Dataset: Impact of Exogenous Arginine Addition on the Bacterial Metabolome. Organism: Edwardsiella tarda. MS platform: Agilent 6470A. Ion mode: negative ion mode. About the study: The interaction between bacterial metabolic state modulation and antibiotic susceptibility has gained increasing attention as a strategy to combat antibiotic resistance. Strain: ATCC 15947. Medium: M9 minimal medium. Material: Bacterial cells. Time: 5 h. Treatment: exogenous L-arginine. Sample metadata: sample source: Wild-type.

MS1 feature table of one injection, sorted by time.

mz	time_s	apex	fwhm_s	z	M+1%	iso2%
399.099	1	1.0e6	17	-	-	-
204.966	2	1.0e6	16	-	-	-
247.046	9	5.8e5	31	-	-	-
103.002	10	3.5e5	15	-	-	-
452.815	12	6.0e5	9	-	-	-
265.882	12	5.4e5	8	-	-	-
321.859	12	4.7e5	12	-	-	-
335.874	12	4.6e5	10	-	-	-
143.938	12	3.8e5	14	-	-	-
251.866	12	3.7e5	4	-	-	-
335.887	12	1.7e6	13	-	-	-
365.861	12	1.4e6	12	-	-	-
176.857	12	1.4e6	12	-	-	-
366.905	12	1.2e6	9	-	-	-
367.785	12	9.6e5	8	-	-	-
380.885	12	8.7e5	10	-	-	-
277.882	12	7.7e5	8	-	-	-
337.903	12	7.4e5	8	-	-	-
203.956	12	6.4e5	8	-	-	-
249.941	12	6.0e5	10	-	-	-
175.849	12	5.7e5	10	-	-	-
512.836	12	5.4e5	7	-	-	-
379.786	12	4.7e5	10	-	-	-
234.863	12	4.2e5	8	-	-	-
321.907	12	4.2e5	7	-	-	-
262.973	12	3.2e5	12	-	-	-
222.863	13	5.8e5	10	-	-	-
304.856	13	4.5e5	12	-	-	-
233.030	13	4.0e5	31	-	-	-
481.818	13	3.3e5	8	-	-	-
337.890	13	3.9e5	12	-	-	-
308.899	15	7.2e5	9	-	-	-
304.891	15	5.5e5	16	-	-	-
191.019	15	5.3e5	25	-	-	-
251.041	15	5.1e5	19	-	-	-
219.014	15	4.0e5	21	-	-	-
307.878	15	3.3e5	5	-	-	-
265.056	16	2.6e6	20	-	-	-
118.942	16	2.0e6	14	-	-	-
105.935	16	1.8e6	12	-	-	-
393.785	16	9.1e5	8	-	-	-
132.958	16	8.2e5	11	-	-	-
323.098	16	7.2e5	21	-	-	-
322.864	16	4.3e5	10	-	-	-
223.045	16	4.0e5	19	-	-	-
102.931	16	3.7e5	4	-	-	-
281.051	16	3.2e5	7	-	-	-
123.945	16	2.5e6	9	-	-	-
237.061	16	2.3e6	21	-	-	-
151.940	16	2.3e6	8	-	-	-
161.947	16	2.0e6	5	-	-	-
176.948	16	1.9e6	9	-	-	-
161.925	16	1.5e6	14	-	-	-
267.072	16	1.2e6	20	-	-	-
306.884	16	1.1e6	10	-	-	-
101.924	16	1.1e6	12	-	-	-
235.045	16	1.0e6	22	-	-	-
295.067	16	9.1e5	20	-	-	-
349.888	16	8.6e5	12	-	-	-
106.942	16	8.5e5	13	-	-	-
107.950	16	7.4e5	8	-	-	-
239.077	16	6.9e5	20	-	-	-
351.905	16	6.8e5	13	-	-	-
309.083	16	6.4e5	21	-	-	-
208.935	16	6.4e5	8	-	-	-
248.863	16	6.3e5	9	-	-	-
102.922	16	6.2e5	7	-	-	-
452.836	16	4.4e5	8	-	-	-
263.041	16	3.9e5	22	-	-	-
307.067	16	3.4e5	19	-	-	-
320.864	17	1.3e6	14	-	-	-
165.956	17	1.0e6	7	-	-	-
264.874	17	9.5e5	8	-	-	-
276.857	17	7.4e5	7	-	-	-
353.856	17	7.1e5	3	-	-	-
353.883	17	6.8e5	9	-	-	-
257.913	17	5.2e5	5	-	-	-
194.868	17	5.0e5	11	-	-	-
207.935	17	4.6e5	7	-	-	-
209.934	17	3.7e5	7	-	-	-
323.062	17	3.5e5	19	-	-	-
455.141	18	3.9e5	20	-	-	-
423.150	18	3.5e5	5	-	-	-
166.050	20	3.7e5	14	-	-	-
130.013	20	3.6e5	19	-	-	-
377.145	20	3.4e5	10	-	-	-
122.023	20	3.2e5	14	-	-	-
146.024	21	6.3e5	29	-	-	-
111.946	21	3.5e5	14	-	-	-
275.077	21	3.2e5	14	-	-	-
205.071	21	5.1e5	14	-	-	-
213.076	21	3.7e5	14	-	-	-
235.082	21	3.7e5	14	-	-	-
108.020	22	1.8e6	15	-	-	-
179.034	22	3.4e5	14	-	-	-
160.037	23	6.6e5	14	-	-	-
188.032	23	6.6e5	14	-	-	-
174.048	23	5.5e5	14	-	-	-
149.044	23	5.4e5	14	-	-	-
189.076	23	3.4e5	14	-	-	-
